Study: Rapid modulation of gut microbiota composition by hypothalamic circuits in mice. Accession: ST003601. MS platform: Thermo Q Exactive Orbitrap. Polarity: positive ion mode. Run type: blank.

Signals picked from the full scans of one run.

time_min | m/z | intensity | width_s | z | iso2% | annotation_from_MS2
18.67 | 83.060 | 4.2e7 | 13 | 1 | - |
18.67 | 64.016 | 2.4e6 | 16 | - | - |
18.67 | 141.113 | 5.0e5 | 19 | - | - |
18.82 | 64.016 | 2.4e6 | 13 | - | - |
18.82 | 82.048 | 5.4e5 | 22 | - | - |
18.82 | 79.990 | 5.1e5 | 55 | - | - |
18.88 | 74.096 | 4.2e6 | 42 | - | - |
19.04 | 83.060 | 4.0e7 | 39 | 1 | - |
19.04 | 81.045 | 1.2e7 | 13 | - | - |
19.04 | 100.076 | 2.6e6 | 45 | - | - | C5H10NO+
19.10 | 141.113 | 5.2e5 | 58 | - | - |
19.31 | 83.060 | 4.3e7 | 10 | 1 | - |
19.31 | 81.045 | 1.2e7 | 23 | - | - |
19.31 | 88.076 | 1.1e6 | 23 | - | - | C4H10NO+
19.36 | 83.060 | 3.9e7 | 26 | 1 | - |
19.36 | 79.990 | 4.9e5 | 26 | - | - |
19.53 | 74.096 | 4.2e6 | 51 | - | - |
19.58 | 82.048 | 5.2e5 | 13 | - | - |
19.79 | 64.016 | 2.0e6 | 16 | - | - |
20.06 | 83.060 | 4.3e7 | 35 | 1 | - |
20.06 | 141.113 | 4.6e5 | 26 | - | - |
20.11 | 81.045 | 1.2e7 | 48 | - | - |
20.11 | 95.060 | 4.4e6 | 144 | - | - | C5H7N2+
20.11 | 79.990 | 4.7e5 | 16 | 1 | - |
20.17 | 88.076 | 1.0e6 | 35 | - | - | C4H10NO+
20.27 | 74.096 | 4.3e6 | 22 | - | - |
20.27 | 82.048 | 5.4e5 | 22 | - | - |
20.38 | 83.060 | 4.2e7 | 58 | - | - |
20.38 | 100.076 | 2.6e6 | 13 | - | - | C5H10NO+
20.38 | 82.048 | 5.4e5 | 23 | - | - |
20.54 | 74.096 | 4.2e6 | 35 | 1 | - |
20.54 | 88.076 | 1.1e6 | 35 | - | - | C4H10NO+
20.65 | 81.045 | 1.2e7 | 26 | 1 | 1 |
20.65 | 100.076 | 2.7e6 | 38 | - | - | C5H10NO+
20.65 | 79.990 | 4.8e5 | 45 | - | - |
20.70 | 64.016 | 2.1e6 | 26 | - | - |
20.86 | 81.045 | 1.2e7 | 51 | - | - |
20.86 | 74.096 | 4.0e6 | 16 | - | - |
20.86 | 167.013 | 2.6e6 | 42 | 1 | 1 |
20.86 | 181.028 | 5.8e5 | 38 | - | - |
20.86 | 208.039 | 4.9e5 | 42 | 1 | - |
20.86 | 225.029 | 4.6e5 | 58 | - | - |
21.29 | 82.048 | 5.0e5 | 10 | - | - |
21.45 | 83.060 | 4.3e7 | 26 | 1 | - |
21.45 | 105.042 | 2.7e6 | 48 | - | - |
21.45 | 100.076 | 2.6e6 | 35 | - | - | C5H10NO+
21.45 | 88.076 | 9.7e5 | 45 | - | - | C4H10NO+
21.45 | 79.990 | 4.9e5 | 19 | - | - |
21.50 | 74.096 | 4.0e6 | 10 | - | - |
21.56 | 81.045 | 8.5e6 | 13 | - | - |
21.72 | 64.016 | 1.8e6 | 19 | - | - |
21.77 | 83.060 | 4.3e7 | 32 | - | - |
21.77 | 81.045 | 1.1e7 | 22 | - | - |
21.77 | 74.096 | 4.0e6 | 22 | - | - |
21.88 | 79.990 | 5.1e5 | 26 | - | - |
21.93 | 74.096 | 4.3e6 | 16 | 1 | - |
21.93 | 105.042 | 2.7e6 | 29 | - | - |
21.93 | 84.064 | 2.2e6 | 32 | - | - |
21.93 | 88.076 | 1.0e6 | 19 | - | - | C4H10NO+
22.04 | 81.045 | 9.6e6 | 16 | - | - |
22.09 | 100.076 | 2.8e6 | 29 | - | - | C5H10NO+
22.14 | 105.042 | 2.8e6 | 19 | - | - |
22.14 | 79.990 | 4.8e5 | 32 | - | - |
22.25 | 146.980 | 1.2e6 | 19 | - | - |
22.25 | 88.076 | 1.1e6 | 19 | 1 | - | C4H10NO+
22.31 | 74.096 | 4.2e6 | 26 | - | - |
22.31 | 100.076 | 2.9e6 | 13 | 1 | - | C5H10NO+
22.31 | 130.159 | 1.6e6 | 540 | - | - |
22.36 | 83.060 | 4.5e7 | 29 | - | - |
22.36 | 95.060 | 4.4e6 | 106 | - | - | C5H7N2+
22.36 | 90.091 | 7.0e5 | 568 | - | - |
22.36 | 171.149 | 5.9e5 | 780 | - | - | C9H19N2O+
22.36 | 141.113 | 4.7e5 | 26 | - | - |
22.47 | 83.060 | 3.3e7 | 13 | 1 | - |
22.47 | 74.096 | 3.6e6 | 22 | - | - |
22.57 | 81.045 | 1.2e7 | 22 | - | - |
22.57 | 79.990 | 5.2e5 | 45 | - | - |
22.68 | 74.096 | 4.3e6 | 64 | - | - |
22.73 | 81.045 | 1.2e7 | 22 | - | - |
22.84 | 64.016 | 2.0e6 | 13 | - | - |
23.22 | 83.060 | 4.5e7 | 32 | 1 | - |
23.22 | 107.967 | 1.2e6 | 151 | - | - |
23.27 | 105.042 | 2.9e6 | 96 | - | - | C4H6N2Na+
23.27 | 64.016 | 2.6e6 | 48 | - | - |
23.27 | 148.993 | 6.0e5 | 138 | - | - |
23.27 | 79.990 | 5.3e5 | 23 | - | - |
23.32 | 74.096 | 3.8e6 | 13 | - | - |
23.48 | 74.096 | 3.9e6 | 35 | - | - |
23.48 | 79.990 | 4.9e5 | 39 | - | - |
23.54 | 100.076 | 2.7e6 | 19 | - | - | C5H10NO+
23.54 | 88.076 | 1.0e6 | 45 | - | - | C4H10NO+
23.59 | 81.045 | 1.2e7 | 29 | - | - | C4H5N2+
23.64 | 184.985 | 2.1e6 | 45 | 1 | - |
23.81 | 199.001 | 1.0e6 | 42 | - | - |
23.81 | 186.981 | 8.4e5 | 42 | 1 | - |
23.81 | 139.988 | 7.3e5 | 48 | 1 | 38 |
23.86 | 226.012 | 8.7e5 | 42 | 1 | 38 |
23.86 | 82.048 | 5.8e5 | 29 | - | - |
24.07 | 83.060 | 4.6e7 | 67 | 1 | - |
24.07 | 100.076 | 2.7e6 | 13 | - | - | C5H10NO+
24.23 | 74.097 | 3.9e6 | 13 | 1 | - |
24.29 | 88.076 | 1.1e6 | 26 | - | - | C4H10NO+
24.29 | 82.048 | 5.4e5 | 10 | - | - |
24.40 | 74.096 | 5.6e6 | 26 | 1 | - |
24.40 | 82.048 | 6.0e5 | 26 | - | - |
24.45 | 83.060 | 4.5e7 | 13 | 1 | - |
24.45 | 130.159 | 2.0e6 | 39 | - | - |
24.45 | 88.076 | 1.2e6 | 77 | - | - | C4H10NO+
24.45 | 141.113 | 4.8e5 | 135 | - | - |
24.67 | 74.096 | 3.6e6 | 23 | - | - |
24.67 | 100.076 | 2.5e6 | 35 | - | - | C5H10NO+
24.72 | 83.060 | 4.5e7 | 10 | 1 | - |
24.72 | 144.982 | 2.4e6 | 39 | - | - |
24.72 | 84.064 | 2.3e6 | 16 | - | - |
24.72 | 82.048 | 5.9e5 | 22 | - | - |
24.88 | 100.076 | 2.6e6 | 13 | - | - | C5H10NO+
24.99 | 81.045 | 1.4e7 | 32 | - | - |
25.09 | 100.076 | 2.5e6 | 64 | - | - | C5H10NO+
25.15 | 130.086 | 5.5e5 | 334 | - | - | C6H12NO2+
25.15 | 79.029 | 4.9e5 | 112 | - | - |
25.20 | 82.048 | 6.1e5 | 22 | - | - |
25.25 | 197.001 | 4.5e5 | 866 | - | - |
25.31 | 83.060 | 4.8e7 | 16 | - | - |
25.31 | 79.990 | 4.7e5 | 29 | - | - |
25.52 | 74.096 | 4.5e6 | 32 | 1 | - |
25.57 | 81.045 | 1.5e7 | 38 | 1 | - | C4H5N2+
25.73 | 79.029 | 4.7e5 | 19 | - | - |
25.79 | 81.045 | 1.6e7 | 22 | - | - | C4H5N2+
25.84 | 83.060 | 4.7e7 | 22 | - | - |
25.94 | 74.096 | 4.3e6 | 61 | - | - |
25.94 | 94.053 | 4.5e5 | 35 | - | - |
26.10 | 83.060 | 5.4e7 | 10 | - | - |
26.10 | 82.048 | 7.7e5 | 45 | - | - |
26.10 | 79.029 | 5.2e5 | 29 | - | - |
26.10 | 79.990 | 4.6e5 | 51 | - | - |
26.21 | 64.016 | 2.1e6 | 13 | - | - |
26.26 | 130.159 | 2.6e6 | 102 | - | - |
26.26 | 141.113 | 4.9e5 | 55 | - | - |
26.32 | 146.980 | 1.2e6 | 106 | - | - |
26.32 | 130.086 | 7.3e5 | 70 | - | - | C6H12NO2+
26.32 | 82.048 | 7.0e5 | 22 | - | - |
26.37 | 107.967 | 1.4e6 | 138 | - | - |
26.37 | 94.053 | 4.5e5 | 32 | - | - |
26.48 | 83.060 | 4.9e7 | 38 | - | - |
26.64 | 83.060 | 5.7e7 | 26 | - | - |
26.64 | 105.042 | 2.8e6 | 29 | - | - |
26.64 | 148.993 | 7.0e5 | 266 | 1 | - |
26.64 | 79.029 | 5.3e5 | 35 | - | - |
26.69 | 64.016 | 2.5e6 | 74 | - | - |
26.69 | 84.057 | 4.7e5 | 13 | - | - |
26.75 | 83.060 | 4.9e7 | 13 | 1 | - |
26.75 | 74.096 | 3.0e6 | 10 | - | - |
26.75 | 88.076 | 7.8e5 | 26 | - | - | C4H10NO+
26.75 | 79.029 | 4.7e5 | 26 | - | - |
26.80 | 81.045 | 1.7e7 | 16 | 1 | 1 |
26.80 | 105.042 | 2.4e6 | 16 | - | - |
26.85 | 94.053 | 4.6e5 | 35 | 1 | - |
27.01 | 74.096 | 2.8e6 | 19 | - | - |
27.01 | 105.042 | 1.9e6 | 16 | - | - |
27.12 | 83.060 | 5.1e7 | 26 | - | - |
27.12 | 81.045 | 1.7e7 | 10 | - | - |
27.17 | 107.967 | 1.3e6 | 129 | - | - |
27.17 | 79.029 | 5.3e5 | 16 | - | - |
27.23 | 88.076 | 7.8e5 | 29 | - | - |
27.33 | 81.045 | 1.8e7 | 35 | - | - |
27.33 | 95.060 | 8.0e6 | 196 | - | - | C5H7N2+
27.39 | 94.053 | 4.7e5 | 26 | - | - |
27.44 | 95.060 | 6.5e6 | 16 | - | - | C5H7N2+
27.60 | 96.064 | 5.1e5 | 74 | - | - |
27.71 | 88.076 | 1.0e6 | 26 | - | - | C4H10NO+
27.76 | 74.096 | 5.1e6 | 45 | - | - |
27.76 | 144.982 | 2.9e6 | 205 | - | - |
27.76 | 130.159 | 2.5e6 | 71 | 1 | 1 |
27.82 | 105.042 | 1.6e6 | 13 | - | - |
27.82 | 82.048 | 8.0e5 | 16 | - | - |
27.82 | 94.053 | 5.7e5 | 45 | - | - |
27.87 | 84.057 | 4.8e5 | 13 | - | - |
27.92 | 88.076 | 9.9e5 | 22 | - | - |
27.98 | 83.060 | 5.5e7 | 48 | 1 | - |
27.98 | 81.045 | 2.0e7 | 35 | 1 | 1 | C4H5N2+
27.98 | 84.064 | 2.7e6 | 10 | - | - |
28.03 | 74.096 | 4.1e6 | 16 | 1 | - |
28.03 | 84.057 | 4.6e5 | 64 | - | - |
28.14 | 108.068 | 7.0e5 | 93 | - | - |
28.14 | 96.064 | 5.2e5 | 39 | - | - |
28.19 | 83.060 | 5.0e7 | 26 | - | - |
28.19 | 67.042 | 4.5e5 | 36 | - | - |
28.40 | 81.045 | 2.0e7 | 19 | 1 | - | C4H5N2+
28.40 | 95.060 | 8.7e6 | 52 | 1 | - | C5H7N2+
28.40 | 144.982 | 2.9e6 | 149 | - | - |
28.40 | 182.985 | 2.3e6 | 334 | 1 | - |
28.40 | 130.159 | 1.9e6 | 81 | - | - |
28.40 | 105.042 | 1.7e6 | 42 | - | - |
28.40 | 199.975 | 8.4e5 | 161 | - | - |
28.40 | 79.029 | 6.7e5 | 87 | - | - |
28.40 | 241.002 | 4.8e5 | 164 | - | - |
28.46 | 146.980 | 1.3e6 | 174 | - | - |
28.46 | 84.057 | 4.4e5 | 39 | - | - |
28.51 | 81.045 | 1.8e7 | 13 | 1 | - | C4H5N2+
28.51 | 64.016 | 1.5e6 | 32 | - | - |
28.62 | 95.060 | 8.6e6 | 149 | - | - | C5H7N2+
28.62 | 108.068 | 7.3e5 | 42 | - | - |
28.73 | 64.016 | 1.3e6 | 16 | - | - |
28.78 | 105.042 | 1.1e6 | 13 | - | - |
28.78 | 82.048 | 7.7e5 | 26 | - | - |
28.84 | 88.076 | 6.6e5 | 19 | - | - |
29.00 | 79.029 | 6.0e5 | 32 | - | - |
29.11 | 74.096 | 2.2e6 | 16 | - | - |
29.11 | 64.016 | 1.3e6 | 90 | - | - |
29.16 | 95.060 | 8.0e6 | 13 | - | - |
29.27 | 88.076 | 6.0e5 | 23 | - | - |
29.32 | 105.042 | 1.4e6 | 13 | - | - |
29.32 | 213.983 | 7.4e5 | 168 | 1 | 28 |
29.32 | 84.081 | 5.8e5 | 29 | - | - |
29.43 | 108.068 | 7.2e5 | 26 | - | - |
29.43 | 107.967 | 6.1e5 | 129 | - | - |
29.43 | 172.956 | 5.9e5 | 165 | 1 | 32 |
29.43 | 79.029 | 5.6e5 | 39 | - | - |
29.43 | 96.064 | 4.7e5 | 39 | - | - |
29.48 | 83.060 | 5.8e7 | 61 | - | - |
29.48 | 116.071 | 6.2e5 | 42 | - | - | C5H10NO2+
29.48 | 84.057 | 5.0e5 | 42 | - | - |
29.65 | 105.042 | 1.3e6 | 35 | - | - | C4H6N2Na+
29.65 | 84.081 | 9.7e5 | 29 | - | - |
29.65 | 88.039 | 7.3e5 | 113 | - | - | C3H6NO2+
29.65 | 108.068 | 6.8e5 | 68 | - | - |
29.65 | 84.057 | 5.1e5 | 52 | - | - |
29.70 | 83.060 | 6.0e7 | 16 | 1 | - |
29.70 | 116.071 | 6.7e5 | 16 | - | - | C5H10NO2+
29.91 | 130.086 | 2.0e6 | 120 | - | - | C6H12NO2+
29.91 | 79.029 | 4.8e5 | 42 | - | - |
29.97 | 74.096 | 1.4e6 | 26 | - | - |
30.18 | 81.045 | 1.6e7 | 42 | - | - | C4H5N2+
30.18 | 96.064 | 4.4e5 | 39 | - | - |
30.24 | 116.071 | 8.1e5 | 36 | - | - | C5H10NO2+
30.29 | 130.159 | 9.9e5 | 36 | - | - |
30.34 | 83.060 | 5.2e7 | 32 | - | - |
30.34 | 64.016 | 9.9e5 | 10 | - | - |
30.34 | 84.081 | 7.3e5 | 13 | - | - |
30.51 | 82.048 | 7.3e5 | 16 | - | - |
30.56 | 105.042 | 1.1e6 | 61 | - | - |
30.56 | 116.071 | 8.5e5 | 13 | - | - |
30.61 | 84.081 | 7.9e5 | 20 | - | - |
30.67 | 83.060 | 4.9e7 | 29 | 1 | - |
30.67 | 130.159 | 9.4e5 | 29 | - | - |
30.67 | 88.039 | 9.1e5 | 62 | - | - | C3H6NO2+
30.67 | 82.048 | 7.6e5 | 36 | - | - |
30.89 | 130.086 | 2.3e6 | 78 | - | - | C6H12NO2+
30.89 | 88.076 | 5.3e5 | 58 | - | - |
30.89 | 79.029 | 4.9e5 | 87 | - | - |
30.94 | 95.060 | 6.7e6 | 13 | 1 | - |
30.94 | 64.016 | 8.5e5 | 19 | - | - |
31.21 | 83.060 | 4.9e7 | 32 | 1 | - |
31.21 | 144.982 | 2.8e6 | 35 | - | - |
31.21 | 146.980 | 1.2e6 | 35 | - | - |
31.21 | 84.081 | 8.3e5 | 29 | - | - |
31.21 | 82.048 | 7.2e5 | 13 | - | - |
31.26 | 88.039 | 9.4e5 | 45 | - | - | C3H6NO2+
31.26 | 116.071 | 9.0e5 | 52 | - | - | C5H10NO2+
31.31 | 84.064 | 2.3e6 | 26 | - | - |
31.48 | 144.982 | 2.7e6 | 19 | - | - |
31.48 | 84.064 | 2.2e6 | 13 | - | - |
31.48 | 146.980 | 1.2e6 | 19 | - | - |
31.58 | 130.159 | 1.2e6 | 16 | - | - |
31.64 | 81.045 | 1.5e7 | 32 | 1 | - | C4H5N2+
31.64 | 84.064 | 2.4e6 | 32 | - | - |
31.64 | 94.053 | 4.7e5 | 49 | - | - |
31.69 | 105.042 | 1.0e6 | 10 | - | - |
31.91 | 84.064 | 2.3e6 | 10 | - | - |
31.91 | 116.071 | 9.8e5 | 39 | - | - | C5H10NO2+
31.91 | 105.042 | 9.3e5 | 13 | - | - |
31.96 | 81.045 | 1.5e7 | 32 | 1 | 1 | C4H5N2+
31.96 | 95.060 | 7.3e6 | 36 | - | - | C5H7N2+
32.02 | 84.081 | 9.0e5 | 58 | - | - |
32.07 | 144.982 | 3.5e6 | 36 | - | - |
32.07 | 84.064 | 2.3e6 | 16 | - | - |
32.07 | 88.039 | 1.0e6 | 39 | - | - | C3H6NO2+
32.12 | 130.159 | 1.2e6 | 32 | - | - |
32.23 | 84.057 | 4.4e5 | 26 | - | - |
32.34 | 105.042 | 9.2e5 | 16 | - | - |
32.39 | 74.096 | 1.3e6 | 19 | - | - |
32.39 | 116.071 | 9.7e5 | 23 | - | - | C5H10NO2+
32.39 | 108.068 | 6.7e5 | 61 | - | - |
32.39 | 107.967 | 5.6e5 | 71 | - | - |
32.45 | 81.045 | 1.6e7 | 45 | 1 | 1 |
32.45 | 144.982 | 4.0e6 | 19 | - | - |
32.45 | 130.086 | 2.5e6 | 19 | - | - | C6H12NO2+
32.45 | 146.980 | 1.8e6 | 29 | - | - |
32.45 | 130.159 | 1.5e6 | 19 | - | - |
32.77 | 105.042 | 9.9e5 | 23 | - | - |
